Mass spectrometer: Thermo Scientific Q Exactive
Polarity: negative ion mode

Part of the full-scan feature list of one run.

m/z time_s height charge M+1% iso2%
158.939 1049 2.5e5 - - -
177.983 1049 1.5e5 - - -
280.968 1050 1.7e5 - - -
294.903 1050 3.1e5 - - -
244.963 1050 2.1e5 - - -
261.979 1050 1.9e5 - - -
253.078 1050 1.4e5 - - -
180.977 1050 1.4e5 - - -
334.896 1050 1.3e5 - - -
146.046 1050 1.2e5 - - -
228.931 1050 9.1e5 - - -
112.986 1050 6.3e5 - - -
92.975 1050 4.2e5 - - -
244.905 1050 2.6e5 - - -
222.915 1050 1.4e5 - - -
158.127 1050 1.2e5 - - -
141.967 1050 1.1e5 - - -
126.905 1051 3.3e5 - - -
198.965 1051 3.1e5 - - -
306.919 1051 2.4e5 - - -
206.950 1051 1.7e5 - - -
268.924 1051 1.4e5 - - -
73.029 1051 7.2e5 - - -
171.139 1051 3.9e5 1 8 -
201.020 1051 2.7e5 - - -
272.921 1051 2.1e5 - - -
91.030 1051 1.4e5 - - -
223.124 1051 1.3e5 - - -
141.074 1051 1.2e5 - - -
115.076 1051 4.9e5 1 5 -
72.009 1051 2.7e5 - - -
97.000 1051 1.7e5 - - -
264.908 1052 1.4e5 - - -
240.947 1052 5.7e5 - - -
101.024 1052 4.7e5 - - -
356.904 1052 1.1e5 - - -
100.004 1052 2.4e5 - - -
180.932 1052 1.3e5 - - -
83.025 1053 7.2e5 - - -
95.025 1053 2.1e5 - - -
116.035 1053 1.2e5 - - -
82.003 1053 1.5e5 - - -
116.929 1053 7.6e5 - - -
85.999 1053 5.8e5 - - -
283.029 1053 3.8e5 - - -
87.009 1053 3.6e5 - - -
182.988 1053 1.8e5 - - -
86.025 1054 2.0e5 - - -
241.018 1054 1.3e5 - - -
224.916 1054 3.3e5 - - -
178.963 1054 1.8e5 - - -
92.025 1054 1.7e5 - - -
76.970 1054 3.3e5 - - -
214.939 1054 1.7e5 - - -
157.087 1054 1.6e5 - - -
96.939 1054 1.6e5 - - -
116.935 1054 1.2e5 - - -
129.056 1055 3.6e5 - - -
144.975 1055 8.8e5 - - -
87.045 1055 2.7e5 - - -
98.025 1055 2.2e5 - - -
118.952 1055 2.1e5 - - -
107.036 1055 1.7e5 - - -
136.962 1055 1.3e5 - - -
95.980 1056 4.0e5 - - -
80.012 1056 1.3e5 - - -
91.030 1056 1.9e5 - - -
107.025 1056 1.3e5 - - -
120.038 1056 4.7e5 - - -
96.939 1057 1.9e5 - - -
134.973 1057 4.3e5 - - -
129.092 1057 2.5e5 - - -
255.233 1057 2.2e5 - - -
116.929 1057 6.9e5 - - -
101.061 1057 4.4e5 1 8 -
180.952 1057 2.4e5 - - -
117.019 1057 1.4e5 - - -
115.007 1057 1.2e5 - - -
100.004 1058 2.2e5 - - -
116.072 1058 1.3e5 - - -
94.972 1059 1.5e5 - - -
91.030 1059 1.5e5 - - -
114.936 1059 2.4e5 - - -
97.000 1060 2.0e5 - - -
95.980 1060 3.8e5 - - -
129.056 1060 3.1e5 - - -
123.902 1060 1.7e5 - - -
141.069 1060 7.1e5 - - -
116.929 1060 6.0e5 - - -
158.944 1060 1.2e5 - - -
115.040 1061 8.7e5 - - -
101.061 1061 4.4e5 - - -
199.170 1061 2.7e5 - - -
194.906 1061 2.1e5 - - -
72.009 1061 2.5e5 - - -
171.102 1061 1.6e5 - - -
216.928 1062 4.1e5 - - -
76.970 1062 3.3e5 - - -
100.004 1062 2.3e5 - - -
157.005 1062 1.2e5 - - -
88.004 1062 1.2e5 - - -
73.029 1064 7.3e5 - - -
95.980 1064 4.1e5 - - -
306.076 1065 1.4e5 - - -
96.939 1065 2.0e5 - - -
151.061 1065 1.5e5 - - -
85.999 1066 6.2e5 - - -
91.030 1066 1.6e5 - - -
96.939 1067 2.1e5 - - -
114.020 1067 1.4e5 - - -
96.960 1067 1.3e5 - - -
134.973 1067 3.9e5 - - -
141.070 1068 8.1e5 - - -
97.000 1068 2.2e5 - - -
120.035 1068 1.1e5 - - -
122.033 1069 1.4e5 - - -
83.025 1069 6.7e5 1 4 -
136.051 1069 1.2e5 - - -
96.939 1069 2.2e5 - - -
140.962 1070 7.3e5 1 5 -
72.993 1070 1.5e5 - - -
143.107 1070 4.1e5 - - -
134.973 1070 3.2e5 - - -
76.970 1071 3.5e5 - - -
96.977 1071 2.9e5 - - -
103.040 1071 1.7e5 - - -
112.986 1072 8.4e5 - - -
202.026 1072 2.9e5 1 19 11
156.005 1072 2.0e5 - - -
115.076 1072 4.1e5 - - -
101.061 1074 4.3e5 - - -
95.980 1074 4.3e5 - - -
133.014 1074 2.8e5 - - -
194.946 1074 5.7e5 - - -
138.020 1074 2.2e5 - - -
85.029 1074 1.5e5 - - -
141.072 1075 4.9e5 - - -
135.050 1075 1.1e5 - - -
270.003 1075 2.0e5 - - -
203.023 1075 3.9e5 - - -
92.975 1075 3.9e5 - - -
95.025 1075 2.0e5 - - -
140.964 1076 7.0e5 - - -
109.041 1076 3.4e5 - - -
159.015 1076 3.3e5 1 14 -
236.992 1076 1.4e5 - - -
505.988 1076 1.2e5 - - -
113.025 1076 1.1e5 - - -
227.101 1077 6.8e5 - - -
156.001 1077 4.6e5 - - -
143.108 1077 4.1e5 - - -
265.057 1077 1.8e5 - - -
229.080 1077 1.7e5 - - -
129.056 1077 3.0e5 1 8 -
82.030 1077 2.1e5 - - -
176.936 1077 1.6e5 - - -
173.104 1077 6.6e5 - - -
174.947 1077 5.5e5 - - -
87.009 1077 3.2e5 - - -
156.998 1077 3.0e5 - - -
100.004 1077 2.3e5 - - -
123.989 1077 1.2e5 - - -
